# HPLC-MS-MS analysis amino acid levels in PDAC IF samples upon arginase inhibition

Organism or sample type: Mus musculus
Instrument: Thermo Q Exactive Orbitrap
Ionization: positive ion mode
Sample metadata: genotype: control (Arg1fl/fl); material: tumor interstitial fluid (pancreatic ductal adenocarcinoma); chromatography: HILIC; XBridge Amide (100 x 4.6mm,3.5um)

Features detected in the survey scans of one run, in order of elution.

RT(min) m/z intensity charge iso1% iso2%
9.02 429.0448 3.1e5 - - -
9.02 232.9583 2.7e5 - - -
9.02 111.0915 2.1e5 - - -
9.02 104.1032 1.9e5 - - -
9.02 158.1651 1.8e5 - - -
9.02 113.0708 1.7e5 - - -
9.02 215.2228 1.6e5 - - -
9.02 129.1385 1.6e5 - - -
9.02 472.0865 1.4e5 - - -
9.02 134.1107 1.3e5 - - -
9.02 75.0568 1.2e5 - - -
9.02 278.8615 1.1e5 - - -
9.02 205.0417 9.5e4 - - -
9.05 114.0315 8.3e5 - - -
9.05 241.0572 7.2e5 - - -
9.05 115.0865 3.3e5 - - -
9.05 165.9874 2.7e5 - - -
9.05 191.0660 2.2e5 - - -
9.05 192.9983 2.1e5 - - -
9.05 293.9723 2.0e5 - - -
9.05 475.0987 1.7e5 - - -
9.05 236.0403 1.3e5 - - -
9.05 169.9944 1.2e5 - - -
9.05 427.0406 1.2e5 - - -
9.05 109.0759 1.1e5 - - -
9.05 214.9667 8.5e4 - - -
9.05 116.0296 8.1e4 - - -
9.07 240.9993 8.7e5 - - -
9.07 74.0785 8.1e5 - - -
9.07 209.9563 6.4e5 - - -
9.07 139.0154 4.1e5 - - -
9.07 156.0420 3.7e5 - - -
9.07 256.0279 2.9e5 - - -
9.07 96.9273 2.8e5 - - -
9.07 324.0586 2.0e5 - - -
9.07 124.9999 2.0e5 - - -
9.07 339.0340 1.8e5 - - -
9.07 466.9998 1.7e5 - - -
9.07 233.9865 1.6e5 - - -
9.07 294.9866 1.4e5 - - -
9.07 219.9173 1.4e5 - - -
9.07 400.0291 1.3e5 - - -
9.07 97.0759 9.5e4 - - -
9.07 365.1043 7.7e4 - - -
9.09 360.1493 8.2e5 - - -
9.09 246.9168 8.0e5 - - -
9.09 212.0428 6.8e5 - - -
9.09 223.9719 3.4e5 - - -
9.09 325.0424 3.1e5 - - -
9.09 187.9665 2.8e5 - - -
9.09 282.0500 2.1e5 - - -
9.09 320.9645 1.7e5 - - -
9.09 136.9561 1.4e5 - - -
9.09 258.0278 1.4e5 - - -
9.09 389.9510 1.3e5 - - -
9.09 423.9813 1.2e5 - - -
9.09 242.9976 1.1e5 - - -
9.09 254.0126 1.1e5 - - -
9.09 356.9874 1.0e5 - - -
9.09 418.9413 9.2e4 - - -
9.09 342.0688 9.0e4 - - -
9.09 225.9700 7.4e4 - - -
9.12 306.9489 3.3e5 - - -
9.12 349.9908 1.3e5 - - -
9.12 281.9363 1.2e5 - - -
9.14 279.9382 6.4e5 - - -
9.14 452.9845 5.8e5 - - -
9.14 489.1141 4.4e5 - - -
9.14 377.9148 4.0e5 - - -
9.14 357.0057 2.5e5 - - -
9.14 283.9452 2.5e5 - - -
9.14 237.9785 2.3e5 - - -
9.14 329.9650 2.2e5 - - -
9.14 492.0193 1.9e5 - - -
9.14 404.9258 1.7e5 - - -
9.14 454.9827 1.5e5 - - -
9.14 247.9119 1.5e5 - - -
9.14 381.9222 1.5e5 - - -
9.14 475.8918 1.4e5 - - -
9.14 379.9128 9.3e4 - - -
9.14 296.9267 7.1e4 - - -
9.14 481.0350 6.2e4 - - -
9.16 306.9376 4.9e5 - - -
9.16 96.9277 4.5e5 - - -
9.16 80.9930 3.5e5 - - -
9.16 284.8725 3.5e5 - - -
9.16 249.9987 3.4e5 - - -
9.16 210.9403 3.3e5 - - -
9.16 400.9540 2.6e5 - - -
9.16 288.8862 2.5e5 - - -
9.16 77.9262 2.4e5 - - -
9.16 138.9321 2.3e5 - - -
9.16 338.9759 2.2e5 - - -
9.16 269.9440 2.1e5 - - -
9.16 392.9054 2.1e5 - - -
9.16 349.0538 2.0e5 - - -
9.16 75.0570 1.8e5 - - -
9.16 432.8505 1.7e5 - - -
9.16 195.9769 1.7e5 - - -
9.16 204.0864 1.6e5 - - -
9.16 298.9924 1.6e5 - - -
9.16 153.9491 1.4e5 - - -
9.16 137.6901 1.4e5 - - -
9.16 391.0650 1.3e5 - - -
9.16 361.1530 1.3e5 - - -
9.16 169.9736 1.3e5 - - -
9.16 482.8416 1.2e5 - - -
9.16 362.9982 1.1e5 - - -
9.16 154.9546 1.1e5 - - -
9.16 382.8491 1.1e5 - - -
9.16 386.8629 8.4e4 - - -
9.16 427.9415 7.8e4 - - -
9.16 325.9101 7.3e4 - - -
9.19 334.8735 5.7e5 - - -
9.19 152.0219 4.0e5 - - -
9.19 331.0443 3.2e5 - - -
9.19 384.8646 3.0e5 - - -
9.19 124.9226 2.7e5 - - -
9.19 419.0346 2.6e5 - - -
9.19 368.9999 2.6e5 - - -
9.19 136.9502 2.6e5 - - -
9.19 263.9432 2.2e5 - - -
9.19 249.9278 2.2e5 - - -
9.19 340.0186 2.1e5 - - -
9.19 266.9253 2.1e5 - - -
9.19 377.9745 1.9e5 - - -
9.19 167.9647 1.9e5 - - -
9.19 406.9557 1.8e5 - - -
9.19 470.8055 1.8e5 - - -
9.19 116.8908 1.8e5 - - -
9.19 248.8960 1.8e5 - - -
9.19 312.8444 1.7e5 - - -
9.19 212.8515 1.7e5 - - -
9.19 336.8718 1.6e5 - - -
9.19 347.9042 1.5e5 - - -
9.19 136.9534 1.4e5 - - -
9.19 438.9102 1.2e5 - - -
9.19 361.9200 1.2e5 - - -
9.19 136.8959 1.1e5 - - -
9.19 180.9662 1.1e5 - - -
9.19 442.8695 1.0e5 - - -
9.19 302.0629 1.0e5 - - -
9.19 387.0092 9.9e4 - - -
9.19 345.8887 9.6e4 - - -
9.19 455.0107 9.1e4 - - -
9.19 436.9530 8.7e4 - - -
9.19 346.8923 8.6e4 - - -
9.19 305.0296 6.7e4 - - -
9.19 200.9876 6.5e4 - - -
9.19 151.0965 6.3e4 - - -
9.19 136.9744 6.2e4 - - -
9.19 415.9304 6.1e4 - - -
9.21 372.8285 8.3e5 - - -
9.21 416.8551 5.2e5 - - -
9.21 374.8264 4.1e5 - - -
9.21 294.9288 3.6e5 - - -
9.21 191.9821 3.5e5 - - -
9.21 364.9018 2.0e5 - - -
9.21 418.8530 1.9e5 - - -
9.21 201.9336 1.7e5 - - -
9.21 192.9064 1.5e5 - - -
9.21 274.8520 1.4e5 - - -
9.21 139.9145 1.0e5 - - -
9.21 434.8485 9.7e4 - - -
9.21 207.9883 9.0e4 - - -
9.21 346.8728 7.6e4 - - -
9.21 200.0116 7.6e4 - - -
9.21 80.9867 7.3e4 - - -
9.21 178.9504 5.9e4 - - -
9.21 287.9542 5.6e4 - - -
9.21 179.9823 5.3e4 - - -
9.24 434.8664 7.4e5 - - -
9.24 196.9611 6.3e5 - - -
9.24 362.9041 6.3e5 - - -
9.24 310.8467 6.1e5 - - -
9.24 310.8187 3.9e5 - - -
9.24 210.8725 3.6e5 - - -
9.24 222.8994 3.6e5 - - -
9.24 214.8402 3.5e5 - - -
9.24 138.9192 3.3e5 - - -
9.24 406.8259 3.3e5 - - -
9.24 344.8933 3.0e5 - - -
9.24 408.7956 2.8e5 - - -
9.24 182.8880 2.5e5 - - -
9.24 208.0134 2.4e5 - - -
9.24 408.8229 2.3e5 - - -
9.24 460.8811 1.8e5 - - -
9.24 205.9614 1.7e5 - - -
9.24 261.9279 1.6e5 - - -
9.24 164.9349 1.5e5 - - -
9.24 136.1958 1.5e5 - - -
9.24 236.9024 1.5e5 - - -
9.24 83.2221 1.3e5 - - -
9.24 180.8713 1.1e5 - - -
9.24 280.8650 1.1e5 - - -
9.24 196.9523 1.1e5 - - -
9.24 198.9593 1.0e5 - - -
9.24 472.8033 1.0e5 - - -
9.24 312.8168 9.1e4 - - -
9.24 359.9044 8.4e4 - - -
